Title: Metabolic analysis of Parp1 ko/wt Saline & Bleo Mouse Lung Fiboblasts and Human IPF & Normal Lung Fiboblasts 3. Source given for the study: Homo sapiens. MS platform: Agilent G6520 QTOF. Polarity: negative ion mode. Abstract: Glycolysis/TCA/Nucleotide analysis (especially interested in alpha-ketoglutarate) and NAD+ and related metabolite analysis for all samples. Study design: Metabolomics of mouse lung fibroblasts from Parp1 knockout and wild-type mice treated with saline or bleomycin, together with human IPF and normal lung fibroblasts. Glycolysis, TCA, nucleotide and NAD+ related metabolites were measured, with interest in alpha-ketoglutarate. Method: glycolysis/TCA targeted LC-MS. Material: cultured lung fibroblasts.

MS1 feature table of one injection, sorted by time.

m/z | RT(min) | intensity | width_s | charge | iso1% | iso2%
725.514 | 30.63 | 6.1e2 | 18 | - | - | -
286.104 | 30.64 | 7.0e2 | 10 | - | - | -
312.170 | 30.64 | 6.6e2 | 6 | - | - | -
242.176 | 30.64 | 5.7e2 | 18 | - | - | -
286.912 | 30.66 | 8.0e2 | 27 | - | - | -
242.219 | 30.66 | 6.9e2 | 18 | - | - | -
377.085 | 30.66 | 5.6e2 | 8 | - | - | -
192.068 | 30.66 | 5.3e2 | 49 | - | - | -
345.090 | 30.68 | 1.1e3 | 20 | - | - | -
183.005 | 30.68 | 7.9e2 | 70 | - | - | -
417.073 | 30.69 | 7.8e2 | 40 | - | - | -
271.086 | 30.69 | 7.3e2 | 26 | - | - | -
173.958 | 30.69 | 6.7e2 | 21 | - | - | -
329.090 | 30.69 | 5.8e2 | 54 | - | - | -
768.529 | 30.71 | 7.7e2 | 36 | - | - | -
339.029 | 30.71 | 7.3e2 | 31 | - | - | -
305.248 | 30.73 | 7.1e2 | 9 | - | - | -
271.158 | 30.74 | 7.2e2 | 19 | - | - | -
152.937 | 30.74 | 5.7e2 | 15 | - | - | -
347.007 | 30.76 | 8.6e2 | 9 | - | - | -
286.099 | 30.76 | 5.1e2 | 15 | - | - | -
195.032 | 30.78 | 7.0e2 | 13 | - | - | -
351.220 | 30.78 | 6.8e2 | 15 | - | - | -
388.132 | 30.79 | 5.4e2 | 19 | - | - | -
177.039 | 30.81 | 1.0e3 | 9 | - | - | -
174.990 | 30.81 | 8.7e2 | 19 | - | - | -
92.928 | 30.81 | 5.6e2 | 45 | - | - | -
130.087 | 30.83 | 5.4e2 | 42 | - | - | -
225.075 | 30.84 | 7.3e2 | 8 | - | - | -
725.525 | 30.84 | 6.7e2 | 24 | - | - | -
1036.049 | 30.84 | 6.3e2 | 20 | - | - | -
347.085 | 30.84 | 5.9e2 | 7 | - | - | -
867.003 | 30.84 | 5.4e2 | 6 | - | - | -
132.994 | 30.86 | 5.7e2 | 9 | - | - | -
286.104 | 30.86 | 5.3e2 | 11 | - | - | -
325.017 | 30.88 | 9.7e2 | 30 | - | - | -
271.153 | 30.88 | 6.2e2 | 14 | - | - | -
1010.015 | 30.88 | 5.9e2 | 19 | - | - | -
1006.977 | 30.88 | 5.8e2 | 14 | - | - | -
211.066 | 30.88 | 5.2e2 | 11 | - | - | -
999.019 | 30.89 | 8.0e2 | 45 | - | - | -
269.246 | 30.89 | 5.9e2 | 22 | - | - | -
276.049 | 30.89 | 5.1e2 | 14 | - | - | -
935.965 | 30.91 | 1.1e3 | 8 | - | - | -
796.022 | 30.91 | 1.0e3 | 20 | - | - | -
132.899 | 30.91 | 9.8e2 | 82 | - | - | -
709.940 | 30.91 | 7.8e2 | 125 | - | - | -
298.999 | 30.91 | 7.2e2 | 13 | - | - | -
994.030 | 30.91 | 7.2e2 | 19 | - | - | -
727.540 | 30.91 | 6.1e2 | 14 | - | - | -
1015.996 | 30.91 | 5.4e2 | 10 | - | - | -
909.054 | 30.91 | 5.1e2 | 12 | - | - | -
271.087 | 30.93 | 8.7e2 | 26 | - | - | -
276.052 | 30.93 | 7.3e2 | 7 | - | - | -
330.917 | 30.94 | 6.5e2 | 21 | - | - | -
435.083 | 30.96 | 7.5e2 | 12 | - | - | -
181.004 | 30.96 | 5.2e2 | 24 | - | - | -
293.176 | 30.99 | 9.3e2 | 18 | - | - | -
223.018 | 30.99 | 8.3e2 | 6 | - | - | -
417.077 | 30.99 | 7.7e2 | 5 | - | - | -
173.955 | 30.99 | 6.7e2 | 40 | - | - | -
347.004 | 30.99 | 5.6e2 | 7 | - | - | -
345.086 | 31.01 | 1.1e3 | 54 | - | - | -
174.952 | 31.03 | 7.5e2 | 11 | - | - | -
608.102 | 31.03 | 7.4e2 | 12 | - | - | -
250.041 | 31.03 | 6.0e2 | 7 | - | - | -
249.971 | 31.03 | 5.6e2 | 8 | - | - | -
151.052 | 31.04 | 9.2e2 | 15 | - | - | -
481.962 | 31.04 | 7.4e2 | 8 | - | - | -
469.943 | 31.04 | 6.1e2 | 11 | - | - | -
253.215 | 31.06 | 1.3e3 | 12 | - | - | -
150.933 | 31.06 | 8.5e2 | 74 | - | - | -
437.106 | 31.06 | 5.1e2 | 34 | - | - | -
211.064 | 31.08 | 6.2e2 | 10 | - | - | -
347.086 | 31.08 | 5.8e2 | 15 | - | - | -
242.218 | 31.09 | 6.1e2 | 8 | - | - | -
249.975 | 31.09 | 5.7e2 | 19 | - | - | -
994.032 | 31.13 | 5.8e2 | 14 | - | - | -
339.033 | 31.14 | 5.3e2 | 16 | - | - | -
305.020 | 31.16 | 7.6e2 | 10 | - | - | -
225.079 | 31.16 | 7.1e2 | 39 | - | - | -
299.002 | 31.16 | 6.0e2 | 8 | - | - | -
242.177 | 31.16 | 5.9e2 | 12 | - | - | -
209.933 | 31.19 | 5.5e2 | 26 | - | - | -
286.105 | 31.24 | 6.0e2 | 14 | - | - | -
177.038 | 31.26 | 9.2e2 | 16 | - | - | -
176.987 | 31.26 | 8.6e2 | 17 | - | - | -
715.978 | 31.26 | 7.0e2 | 12 | - | - | -
174.990 | 31.28 | 9.5e2 | 24 | - | - | -
994.023 | 31.29 | 6.6e2 | 35 | - | - | -
347.083 | 31.31 | 6.5e2 | 29 | - | - | -
250.976 | 31.33 | 5.6e2 | 4 | - | - | -
435.084 | 31.34 | 7.8e2 | 12 | - | - | -
209.067 | 31.38 | 7.8e2 | 20 | - | - | -
1046.006 | 31.39 | 1.1e3 | 27 | - | - | -
223.022 | 31.39 | 1.0e3 | 33 | - | - | -
593.976 | 31.39 | 1.0e3 | 19 | - | - | -
305.245 | 31.39 | 8.8e2 | 11 | - | - | -
347.010 | 31.39 | 7.7e2 | 13 | - | - | -
828.989 | 31.39 | 7.5e2 | 11 | - | - | -
113.020 | 31.39 | 7.4e2 | 15 | - | - | -
968.998 | 31.39 | 7.2e2 | 16 | - | - | -
984.993 | 31.39 | 6.3e2 | 15 | - | - | -
1080.007 | 31.39 | 6.3e2 | 135 | - | - | -
1177.235 | 31.39 | 6.2e2 | 24 | - | - | -
1092.140 | 31.39 | 6.0e2 | 9 | - | - | -
242.172 | 31.39 | 5.7e2 | 10 | - | - | -
982.311 | 31.39 | 5.6e2 | 9 | - | - | -
187.096 | 31.39 | 5.5e2 | 13 | - | - | -
882.998 | 31.39 | 5.4e2 | 8 | - | - | -
249.977 | 31.39 | 5.4e2 | 19 | - | - | -
481.965 | 31.39 | 5.2e2 | 15 | - | - | -
151.055 | 31.41 | 1.3e3 | 6 | - | - | -
935.967 | 31.41 | 1.1e3 | 4 | - | - | -
305.016 | 31.41 | 9.4e2 | 12 | - | - | -
269.242 | 31.41 | 7.2e2 | 10 | - | - | -
121.033 | 31.43 | 1.1e3 | 43 | - | - | -
316.059 | 31.43 | 8.9e2 | 19 | - | - | -
183.005 | 31.43 | 6.9e2 | 12 | - | - | -
265.146 | 31.43 | 6.6e2 | 22 | - | - | -
225.078 | 31.43 | 5.6e2 | 5 | - | - | -
608.100 | 31.44 | 6.2e2 | 10 | - | - | -
177.034 | 31.46 | 7.5e2 | 5 | - | - | -
725.520 | 31.46 | 6.6e2 | 7 | - | - | -
250.982 | 31.48 | 5.1e2 | 10 | - | - | -
152.932 | 31.49 | 6.9e2 | 70 | - | - | -
435.079 | 31.51 | 8.8e2 | 10 | - | - | -
176.988 | 31.51 | 8.4e2 | 31 | - | - | -
286.913 | 31.51 | 7.3e2 | 17 | - | - | -
1006.976 | 31.51 | 5.8e2 | 44 | - | - | -
176.893 | 31.51 | 5.4e2 | 42 | - | - | -
423.088 | 31.53 | 7.8e2 | 9 | - | - | -
299.004 | 31.53 | 6.9e2 | 7 | - | - | -
276.050 | 31.53 | 6.5e2 | 48 | - | - | -
197.806 | 31.53 | 5.2e2 | 37 | - | - | -
271.084 | 31.56 | 7.7e2 | 28 | - | - | -
195.032 | 31.56 | 7.1e2 | 51 | - | - | -
305.020 | 31.58 | 9.7e2 | 9 | - | - | -
435.084 | 31.58 | 8.4e2 | 6 | - | - | -
258.918 | 31.58 | 8.1e2 | 90 | - | - | -
250.040 | 31.58 | 6.4e2 | 12 | - | - | -
249.973 | 31.58 | 5.6e2 | 18 | - | - | -
298.999 | 31.59 | 8.6e2 | 9 | - | - | -
173.957 | 31.59 | 7.7e2 | 21 | - | - | -
130.088 | 31.59 | 5.9e2 | 31 | - | - | -
209.932 | 31.59 | 5.7e2 | 6 | - | - | -
481.963 | 31.59 | 5.1e2 | 5 | - | - | -
269.247 | 31.61 | 7.3e2 | 17 | - | - | -
225.082 | 31.61 | 6.9e2 | 9 | - | - | -
116.974 | 31.63 | 1.1e3 | 10 | - | - | -
935.959 | 31.63 | 5.9e2 | 10 | - | - | -
303.232 | 31.63 | 5.7e2 | 26 | - | - | -
288.908 | 31.64 | 6.3e2 | 30 | - | - | -
281.250 | 31.66 | 9.7e2 | 12 | - | - | -
984.978 | 31.66 | 5.4e2 | 6 | - | - | -
330.917 | 31.68 | 5.2e2 | 14 | - | - | -
316.063 | 31.69 | 7.7e2 | 15 | - | - | -
858.975 | 31.71 | 6.0e2 | 44 | - | - | -
325.015 | 31.73 | 1.0e3 | 22 | - | - | -
199.169 | 31.73 | 7.8e2 | 40 | - | - | -
339.029 | 31.73 | 7.1e2 | 22 | - | - | -
92.927 | 31.74 | 5.8e2 | 64 | - | - | -
152.934 | 31.76 | 7.6e2 | 12 | - | - | -
174.957 | 31.76 | 7.3e2 | 12 | - | - | -
181.005 | 31.76 | 5.6e2 | 18 | - | - | -
286.914 | 31.78 | 7.0e2 | 8 | - | - | -
299.002 | 31.79 | 9.3e2 | 20 | - | - | -
258.925 | 31.79 | 6.3e2 | 10 | - | - | -
112.986 | 31.79 | 6.2e2 | 13 | - | - | -
435.083 | 31.81 | 9.6e2 | 112 | - | - | -
116.072 | 31.81 | 5.8e2 | 13 | - | - | -
994.024 | 31.81 | 5.6e2 | 30 | - | - | -
305.021 | 31.83 | 8.2e2 | 18 | - | - | -
978.977 | 31.84 | 1.0e3 | 67 | - | - | -
171.101 | 31.84 | 9.1e2 | 19 | - | - | -
177.040 | 31.84 | 7.4e2 | 4 | - | - | -
271.084 | 31.86 | 9.5e2 | 42 | - | - | -
211.066 | 31.86 | 6.5e2 | 8 | - | - | -
132.901 | 31.86 | 6.2e2 | 11 | - | - | -
1036.061 | 31.86 | 5.7e2 | 11 | - | - | -
286.101 | 31.86 | 5.4e2 | 15 | - | - | -
151.054 | 31.88 | 8.2e2 | 6 | - | - | -
286.910 | 31.88 | 7.9e2 | 29 | - | - | -
269.245 | 31.88 | 7.2e2 | 28 | - | - | -
209.068 | 31.91 | 8.6e2 | 14 | - | - | -
183.004 | 31.91 | 6.9e2 | 30 | - | - | -
608.101 | 31.91 | 6.4e2 | 22 | - | - | -
286.108 | 31.91 | 6.0e2 | 7 | - | - | -
330.917 | 31.91 | 5.4e2 | 15 | - | - | -
960.983 | 31.93 | 5.7e2 | 17 | - | - | -
265.147 | 31.94 | 7.1e2 | 57 | - | - | -
250.979 | 31.94 | 6.3e2 | 11 | - | - | -
481.961 | 31.96 | 6.3e2 | 26 | - | - | -
121.033 | 31.98 | 1.1e3 | 60 | - | - | -
1062.016 | 31.98 | 1.1e3 | 64 | - | - | -
132.899 | 31.98 | 7.6e2 | 11 | - | - | -
1006.983 | 31.98 | 5.2e2 | 13 | - | - | -
757.979 | 32.03 | 7.4e2 | 67 | - | - | -
271.158 | 32.03 | 6.8e2 | 23 | - | - | -
329.095 | 32.04 | 5.2e2 | 16 | - | - | -
